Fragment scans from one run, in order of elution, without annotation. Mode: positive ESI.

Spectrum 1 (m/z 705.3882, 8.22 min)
{142.9359,5% 195.0667,4% 240.0961,5% 265.1003,6% 266.1038,6% 365.1354,29% 366.1328,5% 585.4312,21% 586.4415,9% 587.4513,6% 605.4457,5% 625.4824,11% 626.4951,6% 705.3834,100%}

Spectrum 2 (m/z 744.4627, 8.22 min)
{113.0593,4% 207.0533,5% 233.1769,4% 243.1719,5% 379.1381,4% 478.2483,4% 629.2539,5% 629.4598,23% 630.4597,5% 645.4609,4% 647.4689,100% 648.4714,38% 649.4818,8% 741.5627,7%}

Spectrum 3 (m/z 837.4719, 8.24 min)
{105.0689,5% 227.1963,4% 258.8309,4% 261.0555,4% 320.1050,4% 629.2637,4% 717.5181,31% 718.5132,12% 719.5267,5% 736.5415,9% 737.5253,12% 749.4069,6% 835.6097,5% 837.4627,100%}

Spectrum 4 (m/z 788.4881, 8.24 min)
{146.1212,6% 184.0724,8% 602.5341,7% 603.5271,14% 604.5386,8% 648.2418,7% 673.4825,20% 687.5493,7% 691.4971,100% 692.4962,44% 693.4910,16% 705.3995,7% 754.0235,6% 786.6047,9%}

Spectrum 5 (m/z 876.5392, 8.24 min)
{205.1467,7% 245.0729,8% 316.2148,7% 579.6078,7% 680.1562,7% 705.3779,7% 712.6836,8% 761.5266,15% 776.5981,9% 779.5528,100% 780.5515,61% 781.5556,18% 794.4462,10% 795.5052,8%}

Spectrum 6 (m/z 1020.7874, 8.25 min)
{115.1106,11% 173.1472,7% 230.1259,5% 295.0063,5% 296.2041,6% 439.8470,6% 646.7598,5% 675.8443,5% 1003.7524,6% 1015.7499,5% 1017.7182,6% 1018.1832,5% 1018.6896,5% 1020.7725,100%}

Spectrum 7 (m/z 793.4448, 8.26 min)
{183.1005,9% 531.3601,9% 557.4284,10% 673.4847,41% 674.4926,9% 691.4990,12% 692.5009,13% 693.5019,14% 713.5391,11% 714.5376,11% 714.5730,12% 790.5658,11% 791.5573,9% 793.4360,100%}

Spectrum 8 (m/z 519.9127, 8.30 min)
{115.1114,24% 173.1524,57% 231.1959,20% 232.1967,14% 233.1740,18% 269.7187,22% 298.7387,19% 510.8923,100% 511.3932,63% 511.8929,32% 512.3834,15% 513.3687,63% 513.8677,26% 519.9065,60%}

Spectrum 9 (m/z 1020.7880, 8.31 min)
{115.1104,3% 117.0934,3% 173.1538,9% 231.2002,13% 289.2408,10% 365.1264,4% 440.6776,4% 531.8785,3% 1003.7475,4% 1016.2488,4% 1017.7379,5% 1018.2109,4% 1018.7021,4% 1020.7762,100%}

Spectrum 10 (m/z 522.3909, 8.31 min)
{173.1519,40% 298.7518,21% 301.2213,20% 510.8900,49% 511.3907,41% 511.8965,52% 512.4035,20% 513.3697,78% 513.8707,48% 514.3725,43% 519.4062,52% 519.9069,42% 520.4122,37% 522.3834,100%}

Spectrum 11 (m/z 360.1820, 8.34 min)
{105.0339,33% 106.0362,7% 123.0414,5% 158.9648,4% 163.0754,100% 163.9731,4% 164.0798,11% 314.0518,4% 345.2716,4%}

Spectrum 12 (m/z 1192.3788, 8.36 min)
{105.0331,94% 106.0359,28% 109.0287,8% 231.0632,18% 232.0725,13% 243.9387,7% 252.8877,8% 335.0938,52% 336.0945,13% 343.9651,8% 579.1655,100% 580.1699,39% 619.1539,11% 673.6761,8%}

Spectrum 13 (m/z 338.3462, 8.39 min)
{111.0829,27% 128.1071,20% 135.0023,20% 153.1344,22% 165.9312,23% 198.1900,20% 223.2084,20% 268.3135,20% 279.2611,21% 303.3076,43% 315.1089,22% 321.3228,34% 322.3283,22% 338.3418,100%}

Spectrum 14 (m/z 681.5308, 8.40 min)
{115.1113,9% 117.0905,20% 173.1527,12% 175.1287,12% 337.1029,45% 338.1028,22% 359.9457,9% 365.1347,100% 366.1349,26% 604.4222,9% 675.5170,10% 675.8521,24% 676.4874,12% 679.4955,10%}

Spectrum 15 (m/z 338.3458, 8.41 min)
{90.9764,10% 100.0765,11% 126.1301,11% 128.1072,10% 139.1128,13% 150.1305,13% 155.1461,11% 198.1850,12% 240.2323,29% 251.9649,11% 282.2778,18% 321.3107,31% 322.3185,14% 338.3426,100%}

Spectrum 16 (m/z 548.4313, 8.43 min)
{173.1522,19% 174.1570,10% 231.2001,16% 243.1750,10% 251.1771,14% 337.1148,10% 339.2610,10% 539.9132,76% 540.4108,39% 540.9153,28% 542.3929,27% 542.8961,22% 543.3915,17% 548.4234,100%}

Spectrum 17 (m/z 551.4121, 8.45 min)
{117.0916,13% 173.1520,38% 231.1951,21% 356.7828,15% 539.9133,65% 540.4105,100% 540.9163,48% 541.4210,18% 542.3901,39% 542.8905,24% 548.4205,47% 548.9299,45% 549.4315,53% 551.4066,80%}

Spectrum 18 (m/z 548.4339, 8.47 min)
{115.1115,21% 173.1526,32% 231.1953,9% 272.1941,7% 291.2158,8% 298.7420,10% 299.2468,7% 301.7138,7% 539.9136,58% 540.4135,50% 540.9139,22% 542.3916,32% 542.8941,14% 548.4257,100%}

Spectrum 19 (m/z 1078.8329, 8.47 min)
{159.0810,5% 173.1539,10% 231.1927,7% 249.2016,6% 307.0859,6% 359.2182,6% 388.1880,5% 593.3633,6% 621.4231,7% 707.4491,5% 734.6215,5% 999.8629,7% 1062.7946,6% 1078.8186,100%}

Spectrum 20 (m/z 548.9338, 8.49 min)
{115.1117,36% 117.0907,12% 173.1545,35% 175.1317,15% 231.1968,20% 233.1739,15% 269.7178,12% 298.7386,18% 539.9125,100% 540.4146,73% 540.9175,30% 542.3875,29% 542.8942,18% 548.9272,81%}

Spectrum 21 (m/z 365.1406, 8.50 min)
{129.9841,3% 168.0020,3% 243.1038,5% 244.1092,3% 365.1360,100%}

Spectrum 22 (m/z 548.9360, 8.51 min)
{115.1125,15% 117.0904,22% 173.1536,34% 174.1559,13% 175.1314,13% 231.1931,24% 269.7192,19% 272.1936,15% 539.9144,100% 540.4141,99% 540.9160,25% 542.3900,43% 542.8896,31% 543.4000,14%}

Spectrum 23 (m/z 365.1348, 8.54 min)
{129.9875,2% 158.9633,2% 214.9721,2% 243.0973,2% 252.8685,2% 253.7957,2% 347.2875,2% 365.1359,100%}

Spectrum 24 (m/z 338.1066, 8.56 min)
{171.1346,13% 182.0823,15% 236.0202,15% 321.3122,13% 338.1082,100%}

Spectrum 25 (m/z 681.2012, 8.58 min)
{115.1119,19% 173.1524,29% 231.1902,14% 233.1744,14% 337.1033,70% 365.1346,100% 366.1369,18% 664.4391,13% 675.5142,20% 675.8611,17% 676.1650,15% 677.1629,13% 677.4869,16% 679.4407,14%}

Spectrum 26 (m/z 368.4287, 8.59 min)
{130.9993,7% 162.9104,7% 205.0841,8% 244.1062,5% 254.0649,8% 268.0045,7% 282.1259,9% 284.8104,6% 324.3306,9% 325.3351,7% 327.0775,7% 365.1338,12% 366.1380,100%}

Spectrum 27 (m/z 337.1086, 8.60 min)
{157.1013,4% 337.1047,100%}

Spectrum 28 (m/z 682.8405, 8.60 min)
{117.0909,19% 173.1553,47% 175.1335,19% 233.1768,23% 337.1100,31% 365.1345,65% 366.1408,27% 675.4998,31% 675.8444,35% 676.1784,36% 677.4993,20% 679.4738,16% 681.1871,95% 682.8417,100%}

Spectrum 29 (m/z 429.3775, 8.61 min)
{107.9703,51% 121.0600,62% 131.0835,59% 135.0787,54% 135.1157,51% 141.0872,59% 157.0962,51% 175.9562,62% 190.8918,57% 225.8868,57% 226.9539,100% 294.9413,54% 393.3524,59% 418.4114,59%}

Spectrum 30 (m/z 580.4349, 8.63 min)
{173.1527,21% 231.1969,21% 299.2437,13% 327.7595,13% 568.9346,47% 569.4358,50% 569.9341,20% 571.4145,16% 571.9134,16% 572.4187,17% 577.4500,72% 577.9460,100% 578.4496,31% 580.4285,71%}

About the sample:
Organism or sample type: Homo sapiens
Acquired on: maXis
Study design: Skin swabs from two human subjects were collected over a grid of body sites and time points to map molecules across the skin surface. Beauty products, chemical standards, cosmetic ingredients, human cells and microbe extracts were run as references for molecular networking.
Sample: material: skin swab
Title: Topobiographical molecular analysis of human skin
